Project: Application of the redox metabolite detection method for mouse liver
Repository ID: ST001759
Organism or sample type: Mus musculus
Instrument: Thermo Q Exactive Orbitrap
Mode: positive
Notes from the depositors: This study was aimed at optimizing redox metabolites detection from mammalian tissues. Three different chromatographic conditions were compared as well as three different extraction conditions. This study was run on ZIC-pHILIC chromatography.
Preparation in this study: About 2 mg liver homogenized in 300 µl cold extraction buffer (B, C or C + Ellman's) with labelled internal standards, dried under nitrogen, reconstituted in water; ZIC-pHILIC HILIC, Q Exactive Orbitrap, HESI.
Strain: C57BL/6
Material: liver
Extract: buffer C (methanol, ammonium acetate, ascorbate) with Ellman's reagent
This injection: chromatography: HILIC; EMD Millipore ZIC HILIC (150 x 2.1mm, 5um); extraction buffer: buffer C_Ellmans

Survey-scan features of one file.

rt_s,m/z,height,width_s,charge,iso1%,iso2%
646,520.436,2.5e4,15,-,-,-
646,685.203,2.5e4,9,-,-,-
646,309.227,2.4e4,9,-,-,-
646,355.284,1.9e4,11,-,-,-
648,233.149,1.1e5,18,-,-,-
648,372.952,6.9e4,33,-,-,-
648,522.203,6.2e4,26,-,-,-
648,290.135,5.3e4,13,-,-,-
648,174.992,4.4e4,53,-,-,-
648,74.099,4.0e4,18,-,-,-
648,570.457,3.5e4,42,-,-,-
648,149.060,3.0e4,46,-,-,-
648,230.140,2.6e4,18,-,-,-
648,182.165,2.3e4,13,-,-,-
648,166.086,2.2e4,11,-,-,-
650,273.037,1.5e5,15,-,-,-
650,243.026,1.5e5,22,-,-,-
650,261.037,8.1e4,22,-,-,-
650,216.018,7.7e4,31,-,-,-
650,504.980,7.5e4,20,-,-,-
650,580.322,4.1e4,37,-,-,-
650,543.034,3.4e4,13,-,-,-
650,250.188,3.4e4,15,-,-,-
650,336.105,3.3e4,9,-,-,-
650,488.301,3.3e4,59,-,-,-
650,574.957,3.3e4,11,-,-,-
650,219.134,3.2e4,13,-,-,-
650,513.023,3.1e4,9,-,-,-
650,185.117,3.0e4,18,-,-,-
652,284.197,1.5e5,119,1,17,-
652,527.158,1.2e5,26,1,21,-
652,231.011,1.2e5,15,-,-,-
652,162.998,6.8e4,18,-,-,-
652,335.011,6.1e4,15,-,-,-
652,498.961,5.9e4,15,-,-,-
652,454.998,5.6e4,18,-,-,-
652,140.995,4.4e4,11,-,-,-
652,706.982,3.9e4,11,-,-,-
652,333.086,3.8e4,28,-,-,-
652,596.939,3.8e4,13,-,-,-
652,130.086,3.7e4,81,-,-,-
652,150.027,3.6e4,74,-,-,-
652,394.352,3.5e4,33,-,-,-
652,107.070,3.5e4,31,-,-,-
652,461.002,3.5e4,11,-,-,-
652,144.102,3.2e4,26,-,-,-
652,246.985,3.1e4,9,-,-,-
652,168.123,3.1e4,15,-,-,-
652,336.311,3.0e4,24,-,-,-
652,332.999,2.9e4,9,-,-,-
652,196.982,2.9e4,24,-,-,-
652,518.431,2.7e4,18,-,-,-
652,364.136,2.7e4,26,-,-,-
652,255.026,2.4e4,11,-,-,-
652,759.220,2.4e4,13,-,-,-
652,546.463,2.3e4,9,-,-,-
655,476.980,1.2e5,18,-,-,-
655,447.067,1.2e5,13,-,-,-
655,309.984,8.7e4,35,-,-,-
655,365.082,7.4e4,22,-,-,-
655,268.967,7.2e4,26,-,-,-
655,389.132,4.8e4,15,-,-,-
655,526.431,4.5e4,149,-,-,-
655,600.519,4.4e4,28,-,-,-
655,257.044,4.3e4,26,-,-,-
655,294.007,3.8e4,28,-,-,-
655,256.263,3.3e4,44,-,-,-
655,431.384,3.3e4,50,-,-,-
655,200.040,3.1e4,15,-,-,-
655,344.952,1.8e4,11,-,-,-
657,508.003,1.5e5,20,-,-,-
657,529.971,4.2e4,26,-,-,-
657,484.001,3.8e4,15,-,-,-
657,389.080,3.2e4,24,-,-,-
657,179.064,3.0e4,28,-,-,-
657,387.064,3.0e4,15,-,-,-
657,154.086,2.6e4,11,-,-,-
657,685.202,2.6e4,15,-,-,-
659,589.044,1.3e5,15,-,-,-
659,584.089,1.1e5,15,-,-,-
659,611.026,7.7e4,15,-,-,-
659,654.061,6.3e4,15,-,-,-
659,116.071,3.3e4,13,-,-,-
659,244.191,3.1e4,18,-,-,-
659,165.051,2.8e4,15,-,-,-
659,210.061,2.7e4,11,-,-,-
661,309.129,1.6e5,7,-,-,-
661,305.134,1.6e5,7,-,-,-
661,426.991,6.4e4,15,-,-,-
661,206.067,3.3e4,63,-,-,-
661,165.088,3.2e4,24,-,-,-
661,72.081,3.0e4,28,-,-,-
661,251.047,2.9e4,48,-,-,-
661,361.366,2.7e4,46,-,-,-
661,202.990,2.5e4,20,-,-,-
661,237.170,2.2e4,13,-,-,-
661,185.092,2.2e4,18,-,-,-
663,194.175,3.1e4,105,-,-,-
663,590.048,2.8e4,9,-,-,-
663,253.180,2.3e4,13,-,-,-
